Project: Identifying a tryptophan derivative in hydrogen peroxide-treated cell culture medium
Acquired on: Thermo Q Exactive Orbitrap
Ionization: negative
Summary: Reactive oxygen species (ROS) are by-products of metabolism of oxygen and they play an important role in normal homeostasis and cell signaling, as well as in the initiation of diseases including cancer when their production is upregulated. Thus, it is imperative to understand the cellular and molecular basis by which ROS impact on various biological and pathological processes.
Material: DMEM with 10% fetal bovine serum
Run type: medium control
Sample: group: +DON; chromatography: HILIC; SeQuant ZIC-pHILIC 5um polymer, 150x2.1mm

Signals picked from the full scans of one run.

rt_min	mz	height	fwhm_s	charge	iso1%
10.91	87.0077	2.2e5	43	-	-
10.91	134.8650	1.7e5	23	-	-
10.91	136.8907	1.5e5	6	-	-
10.91	175.0603	1.3e5	12	-	-
10.91	74.9608	1.2e5	11	-	-
10.91	260.9802	1.1e5	12	-	-
10.91	272.0543	1.0e5	9	-	-
10.91	169.8328	9.1e4	7	-	-
10.91	160.8412	9.1e4	9	-	-
10.91	167.8359	9.1e4	10	-	-
10.91	87.0440	7.4e4	65	-	-
10.91	162.8383	7.3e4	14	-	-
10.91	154.8681	6.8e4	12	-	-
10.91	122.0237	6.4e4	33	-	-
10.91	178.8224	5.9e4	7	-	-
10.91	117.0546	5.9e4	41	-	-
10.91	150.8856	5.3e4	9	-	-
10.91	203.0555	5.1e4	9	-	-
10.91	171.1019	5.0e4	70	-	-
10.91	135.8938	5.0e4	8	-	-
10.91	257.0779	4.5e4	9	-	-
10.91	189.0761	4.4e4	15	-	-
10.91	162.0686	4.4e4	6	-	-
10.91	170.0450	4.4e4	24	-	-
10.91	78.7556	4.3e4	6	-	-
10.91	118.9506	3.8e4	12	-	-
10.91	136.8609	3.7e4	67	-	-
10.91	94.9962	3.7e4	9	-	-
10.91	662.1040	3.6e4	12	-	-
10.91	165.1341	3.4e4	12	-	-
10.91	905.0698	3.1e4	26	-	-
10.91	175.9962	3.0e4	9	-	-
10.91	172.8712	3.0e4	6	-	-
10.91	205.0713	3.0e4	11	-	-
10.91	110.9334	2.9e4	9	-	-
10.91	274.0515	2.9e4	9	-	-
10.91	152.0456	2.8e4	23	-	-
10.91	256.2363	2.8e4	47	-	-
10.91	164.0344	2.8e4	18	-	-
10.91	154.0864	2.5e4	28	-	-
10.91	179.0342	2.4e4	39	-	-
10.91	154.8798	2.2e4	6	-	-
10.91	113.0065	2.2e4	8	-	-
10.93	82.9530	2.2e5	8	-	-
10.93	197.8073	2.1e5	11	-	-
10.93	164.9803	2.0e5	14	-	-
10.93	214.9763	2.0e5	7	1	11
10.93	143.0704	1.8e5	51	-	-
10.93	376.1019	1.8e5	11	1	15
10.93	103.0390	1.4e5	70	-	-
10.93	136.8622	1.4e5	18	-	-
10.93	195.8102	1.4e5	11	-	-
10.93	115.0754	1.3e5	193	-	-
10.93	171.1382	1.1e5	68	-	-
10.93	73.0283	9.9e4	62	-	-
10.93	127.0390	9.9e4	42	-	-
10.93	157.0861	9.1e4	57	-	-
10.93	155.0704	7.8e4	50	-	-
10.93	84.9501	7.3e4	8	-	-
10.93	253.9146	7.3e4	7	-	-
10.93	146.0239	6.6e4	54	-	-
10.93	152.8827	6.0e4	9	-	-
10.93	121.0047	5.4e4	11	-	-
10.93	251.9177	4.5e4	4	-	-
10.93	199.1698	4.4e4	62	-	-
10.93	113.0597	3.6e4	44	-	-
10.93	76.9578	3.5e4	7	-	-
10.93	185.1540	3.3e4	45	-	-
10.93	110.0236	3.1e4	58	-	-
10.93	138.8591	2.9e4	30	-	-
10.93	185.1176	2.9e4	53	-	-
10.93	216.7803	2.8e4	6	-	-
10.93	172.7888	2.8e4	8	-	-
10.93	222.9774	2.6e4	8	-	-
10.93	227.2013	2.5e4	54	-	-
10.93	201.1125	2.5e4	26	-	-
10.93	212.7854	2.4e4	6	-	-
10.93	189.0299	2.4e4	22	-	-
10.96	80.9641	2.0e5	36	-	-
10.96	98.0237	1.2e5	57	-	-
10.96	199.8045	9.5e4	11	-	-
10.96	91.0389	8.9e4	8	-	-
10.96	295.0072	4.3e4	17	-	-
10.96	199.0494	3.8e4	15	-	-
10.96	136.0394	3.1e4	40	-	-
10.96	214.7826	3.0e4	8	-	-
10.96	294.0365	2.8e4	7	-	-
10.96	164.0709	2.6e4	18	-	-
10.96	223.0285	2.3e4	14	-	-
10.96	263.0175	2.2e4	12	-	-
10.98	157.1225	2.3e5	182	-	-
10.98	132.0557	1.1e5	6	-	-
10.98	148.0507	6.9e4	8	-	-
10.98	91.0290	6.4e4	9	-	-
10.98	122.0348	6.2e4	9	-	-
10.98	116.9714	4.4e4	10	-	-
10.98	137.0346	4.0e4	44	-	-
10.98	147.0668	3.7e4	7	-	-
10.98	212.0205	3.5e4	11	-	-
10.98	130.6218	3.1e4	9	-	-
10.98	130.0400	3.0e4	7	-	-
10.98	141.0547	3.0e4	57	-	-
10.98	91.0494	2.5e4	10	-	-
10.98	237.0146	2.1e4	10	-	-
11.01	221.0316	6.2e4	12	-	-
11.03	143.1068	1.3e5	117	-	-
11.03	241.0116	1.3e5	10	-	-
11.03	165.0558	1.3e5	9	-	-
11.03	293.0103	1.1e5	17	-	-
11.03	163.1101	3.6e4	9	-	-
11.03	156.9810	2.4e4	11	-	-
11.03	97.0284	2.3e4	23	-	-
11.03	281.2486	2.2e4	56	-	-
11.05	84.0080	2.2e5	524	-	-
11.05	162.0692	2.0e5	10	-	-
11.05	214.9747	1.1e5	9	-	-
11.05	85.0284	8.6e4	18	-	-
11.05	141.0034	8.5e4	12	-	-
11.05	239.0811	8.3e4	20	-	-
11.05	153.0160	7.0e4	9	-	-
11.05	122.0845	5.7e4	110	-	-
11.05	381.1019	4.1e4	9	-	-
11.05	201.0374	3.9e4	11	-	-
11.05	298.9374	3.3e4	9	-	-
11.05	349.1362	2.6e4	7	-	-
11.05	340.1249	2.1e4	7	-	-
11.08	119.0339	2.4e5	15	-	-
11.08	270.0953	2.0e5	11	-	-
11.08	185.0547	1.3e5	9	-	-
11.08	141.0159	1.2e5	11	-	-
11.08	101.0597	1.1e5	191	-	-
11.08	334.1259	1.0e5	9	1	15
11.08	162.0755	8.5e4	19	-	-
11.08	215.0909	6.5e4	6	-	-
11.08	176.0434	5.2e4	11	-	-
11.08	149.0446	4.8e4	13	-	-
11.08	217.0887	2.3e4	5	-	-
11.08	93.0447	2.2e4	22	-	-
11.10	416.1417	4.1e4	9	-	-
11.10	95.0128	3.5e4	11	-	-
11.10	99.0440	3.1e4	34	-	-
11.10	125.0234	2.8e4	22	-	-
11.12	125.8981	1.3e5	204	-	-
11.12	288.0759	5.3e4	7	-	-
11.12	100.0556	4.9e4	17	-	-
11.12	254.0635	4.5e4	5	-	-
11.12	141.9794	4.5e4	11	-	-
11.12	231.0620	4.1e4	11	-	-
11.12	327.1303	3.6e4	12	-	-
11.12	191.0658	2.4e4	8	-	-
11.12	287.9402	2.3e4	9	-	-
11.12	127.0754	2.2e4	32	-	-
11.14	162.0691	2.2e5	7	-	-
11.14	193.0726	9.4e4	10	-	-
11.14	336.1416	8.8e4	12	-	-
11.14	191.0554	7.5e4	36	-	-
11.14	366.1093	7.4e4	12	-	-
11.14	232.0814	6.8e4	8	-	-
11.14	345.1286	5.8e4	10	-	-
11.14	93.0178	5.8e4	20	-	-
11.14	285.9425	5.1e4	10	-	-
11.14	188.0557	4.6e4	12	-	-
11.14	244.0815	4.5e4	8	-	-
11.14	283.9456	3.8e4	10	-	-
11.14	337.0392	3.8e4	12	-	-
11.14	352.1242	3.3e4	10	-	-
11.14	235.0755	2.4e4	12	-	-
11.14	180.0884	2.1e4	8	-	-
11.16	329.1388	7.2e4	9	-	-
11.16	108.0114	6.0e4	12	-	-
11.16	325.1263	4.3e4	17	-	-
11.16	196.0538	3.9e4	14	-	-
11.16	281.0803	3.9e4	7	-	-
11.16	118.0792	3.5e4	17	-	-
11.19	208.0368	1.2e5	13	-	-
11.19	235.0560	4.0e4	10	-	-
11.19	210.0338	3.8e4	12	-	-
11.19	361.1669	3.4e4	12	-	-
11.19	399.0553	2.7e4	8	-	-
11.19	199.0759	2.6e4	29	-	-
11.19	100.0393	2.4e4	155	-	-
11.19	226.0686	2.1e4	12	-	-
11.21	95.9750	1.7e5	9	-	-
11.21	324.0938	1.4e5	11	-	-
11.21	105.0844	1.3e5	11	-	-
11.21	190.0579	1.2e5	11	-	-
11.21	496.2153	1.0e5	9	-	-
11.21	225.9990	1.0e5	15	-	-
11.21	186.0545	9.0e4	9	-	-
11.21	314.1597	7.9e4	9	-	-
11.21	474.2207	7.0e4	9	-	-
11.21	322.1433	6.4e4	9	-	-
11.21	114.0564	4.9e4	9	-	-
11.21	161.0559	4.4e4	12	-	-
11.21	318.1298	4.4e4	8	-	-
11.21	490.1986	4.2e4	8	-	-
11.21	339.1208	4.1e4	9	-	-
11.21	261.0728	3.7e4	10	-	-
11.21	212.0526	3.3e4	13	-	-
11.21	188.0517	2.9e4	9	-	-
